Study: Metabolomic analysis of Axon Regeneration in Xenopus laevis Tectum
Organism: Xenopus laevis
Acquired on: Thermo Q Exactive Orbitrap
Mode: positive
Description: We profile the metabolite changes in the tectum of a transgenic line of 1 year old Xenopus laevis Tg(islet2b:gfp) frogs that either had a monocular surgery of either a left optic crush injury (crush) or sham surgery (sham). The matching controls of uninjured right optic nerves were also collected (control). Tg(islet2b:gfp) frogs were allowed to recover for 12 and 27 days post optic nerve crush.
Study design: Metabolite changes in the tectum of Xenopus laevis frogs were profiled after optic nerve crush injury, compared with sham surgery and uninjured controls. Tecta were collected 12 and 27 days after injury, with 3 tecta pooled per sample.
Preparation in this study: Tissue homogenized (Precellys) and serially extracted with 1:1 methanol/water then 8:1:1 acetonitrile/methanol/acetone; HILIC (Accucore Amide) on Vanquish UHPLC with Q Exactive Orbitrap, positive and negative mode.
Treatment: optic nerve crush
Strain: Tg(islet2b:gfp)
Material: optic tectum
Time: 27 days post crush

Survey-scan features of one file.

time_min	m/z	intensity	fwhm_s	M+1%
1.43	82.053	2.8e5	7	-
1.43	614.481	2.7e5	6	33
1.43	786.473	2.7e5	6	37
1.43	659.580	2.7e5	6	45
1.43	301.074	2.6e5	8	-
1.43	740.432	2.6e5	5	49
1.43	449.346	2.6e5	6	-
1.43	148.096	2.6e5	5	-
1.43	416.283	2.6e5	5	-
1.43	252.143	2.5e5	6	-
1.43	270.314	2.5e5	6	-
1.43	396.330	2.5e5	5	-
1.43	366.320	2.4e5	6	-
1.43	277.077	2.3e5	4	-
1.43	528.408	2.3e5	6	-
1.43	352.304	2.3e5	5	-
1.43	429.371	2.3e5	5	-
1.43	155.154	2.2e5	5	-
1.43	243.155	2.2e5	5	-
1.43	443.332	2.2e5	5	-
1.43	296.242	2.2e5	6	-
1.43	581.363	2.1e5	6	-
1.43	272.293	2.1e5	6	-
1.43	104.105	2.1e5	5	-
1.43	202.179	2.1e5	5	-
1.43	186.184	2.1e5	7	-
1.43	114.128	2.1e5	6	-
1.43	473.262	2.1e5	5	-
1.43	444.307	2.1e5	5	-
1.43	334.285	2.1e5	5	-
1.43	586.450	2.0e5	6	-
1.43	172.169	2.0e5	5	-
1.43	71.082	2.0e5	6	-
1.43	314.216	2.0e5	6	-
1.43	796.538	1.9e5	6	-
1.43	658.507	1.9e5	5	-
1.43	540.423	1.9e5	6	-
1.43	387.085	1.9e5	6	-
1.43	230.247	1.8e5	5	-
1.43	190.085	1.8e5	6	-
1.43	472.273	1.8e5	6	-
1.43	242.247	1.8e5	6	-
1.43	600.465	1.8e5	6	-
1.43	340.319	1.7e5	5	-
1.43	280.190	1.7e5	5	-
1.43	608.382	1.7e5	6	-
1.43	416.226	1.7e5	6	-
1.43	214.216	1.7e5	4	-
1.43	572.434	1.7e5	6	-
1.43	702.533	1.7e5	5	-
1.43	342.100	1.7e5	5	-
1.43	420.330	1.7e5	5	-
1.43	81.988	1.6e5	8	-
1.43	144.138	1.6e5	4	-
1.43	472.361	1.6e5	6	-
1.43	358.242	1.6e5	5	-
1.43	160.133	1.6e5	7	-
1.43	327.200	1.6e5	4	-
1.43	326.252	1.6e5	6	-
1.43	487.358	1.5e5	6	-
1.43	356.314	1.5e5	5	-
1.43	316.319	1.5e5	6	-
1.43	429.317	1.4e5	6	-
1.43	452.319	1.4e5	5	-
1.43	272.257	1.4e5	5	-
1.43	445.311	1.4e5	6	-
1.43	946.773	1.4e5	6	-
1.43	221.073	1.4e5	6	-
1.43	129.138	1.4e5	6	-
1.43	376.355	1.4e5	6	-
1.43	289.140	1.4e5	8	-
1.43	616.460	1.3e5	6	-
1.43	652.409	1.3e5	5	-
1.43	644.491	1.3e5	6	-
1.43	698.532	1.3e5	5	-
1.43	496.418	1.3e5	7	-
1.43	516.300	1.3e5	6	-
1.43	336.309	1.3e5	5	-
1.43	428.336	1.3e5	8	-
1.43	340.356	1.3e5	5	-
1.43	250.200	1.3e5	6	-
1.43	200.236	1.3e5	5	-
1.43	473.342	1.3e5	6	-
1.43	245.110	1.2e5	7	-
1.43	402.268	1.2e5	7	-
1.43	630.476	1.2e5	6	-
1.43	286.309	1.2e5	5	-
1.43	495.088	1.2e5	6	-
1.43	688.517	1.2e5	5	-
1.43	213.138	1.2e5	6	-
1.43	408.367	1.2e5	7	-
1.43	766.528	1.2e5	6	-
1.43	634.449	1.1e5	6	-
1.43	141.102	1.1e5	6	-
1.43	452.392	1.1e5	6	-
1.44	97.040	1.5e5	7	-
1.46	277.103	1.7e6	6	11
1.46	321.129	1.4e6	6	17
1.46	95.061	1.4e6	5	-
1.46	365.155	1.4e6	6	13
1.46	81.045	1.1e6	6	-
1.46	273.166	9.7e5	5	13
1.46	409.181	9.3e5	6	18
1.46	123.079	8.6e5	6	-
1.46	393.207	7.6e5	6	19
1.46	233.078	6.5e5	6	-
1.46	597.337	6.0e5	5	32
1.46	132.003	5.4e5	5	-
1.46	69.045	5.4e5	6	-
1.46	270.278	5.3e5	6	20
1.46	132.101	5.1e5	6	-
1.46	587.272	5.0e5	6	-
1.46	342.335	5.0e5	6	-
1.46	453.207	5.0e5	6	-
1.46	553.311	5.0e5	6	39
1.46	493.311	4.9e5	6	28
1.46	116.107	4.6e5	6	-
1.46	631.298	4.6e5	6	35
1.46	111.092	4.2e5	6	-
1.46	641.363	4.1e5	6	38
1.46	90.977	4.0e5	4	-
1.46	675.324	3.9e5	5	23
1.46	203.175	3.8e5	6	-
1.46	509.285	3.8e5	6	-
1.46	155.144	3.4e5	6	-
1.46	398.239	3.3e5	6	-
1.46	146.018	3.3e5	5	-
1.46	449.285	3.2e5	6	-
1.46	302.283	3.1e5	6	-
1.46	537.337	3.0e5	6	28
1.46	527.272	3.0e5	6	-
1.46	685.389	3.0e5	6	-
1.46	543.246	3.0e5	6	-
1.46	483.246	2.9e5	6	-
1.46	437.234	2.9e5	6	-
1.46	215.124	2.8e5	6	-
1.46	330.314	2.8e5	6	-
1.46	497.233	2.7e5	6	-
1.46	121.974	2.7e5	6	-
1.46	374.340	2.7e5	6	-
1.46	87.092	2.6e5	6	-
1.46	453.165	2.5e5	5	-
1.46	719.349	2.5e5	6	-
1.46	331.207	2.3e5	6	-
1.46	752.512	2.2e5	6	71
1.46	571.298	2.2e5	5	-
1.46	499.220	2.1e5	6	-
1.46	465.259	2.1e5	7	-
1.46	280.299	2.1e5	6	-
1.46	254.283	2.0e5	9	-
1.46	312.361	2.0e5	6	-
1.46	414.213	1.9e5	4	-
1.46	481.259	1.9e5	5	-
1.46	371.090	1.9e5	6	-
1.46	97.076	1.9e5	6	-
1.46	140.068	1.9e5	5	-
1.46	313.197	1.9e5	5	-
1.46	729.415	1.8e5	5	-
1.46	459.327	1.8e5	4	-
1.46	625.389	1.8e5	6	-
1.46	415.301	1.8e5	8	-
1.46	541.259	1.8e5	5	-
1.46	200.200	1.7e5	6	-
1.46	222.169	1.7e5	5	-
1.46	121.016	1.7e5	6	-
1.46	589.268	1.7e5	5	-
1.46	148.993	1.7e5	4	-
1.46	405.259	1.6e5	5	-
1.46	439.220	1.6e5	5	-
1.46	477.341	1.6e5	6	-
1.46	615.324	1.6e5	6	-
1.46	368.350	1.6e5	5	-
1.46	193.180	1.6e5	6	-
1.46	503.332	1.6e5	4	-
1.46	127.123	1.6e5	6	-
1.46	101.107	1.5e5	5	-
1.46	763.376	1.4e5	6	-
1.46	240.966	1.3e5	7	-
1.46	294.278	1.3e5	5	-
1.46	174.148	1.3e5	6	-
1.46	399.306	1.3e5	5	-
1.46	479.357	1.3e5	5	-
1.46	388.392	1.3e5	5	-
1.46	108.081	1.2e5	10	-
1.46	669.415	1.2e5	8	-
1.46	635.410	1.2e5	9	-
1.46	156.041	1.2e5	5	-
1.46	830.498	1.1e5	6	-
1.48	115.123	1.1e5	6	-
1.56	87.092	2.6e5	4	-
1.60	198.097	1.8e6	4	5
1.60	146.117	1.6e6	4	-
1.60	102.091	1.4e6	7	-
1.60	180.058	1.3e6	4	-
1.60	212.148	1.3e6	4	8
1.60	133.076	1.2e6	4	-
1.60	195.122	1.2e6	4	8
1.60	261.130	1.2e6	4	11
1.60	217.104	1.2e6	4	-
1.60	240.180	9.7e5	4	9
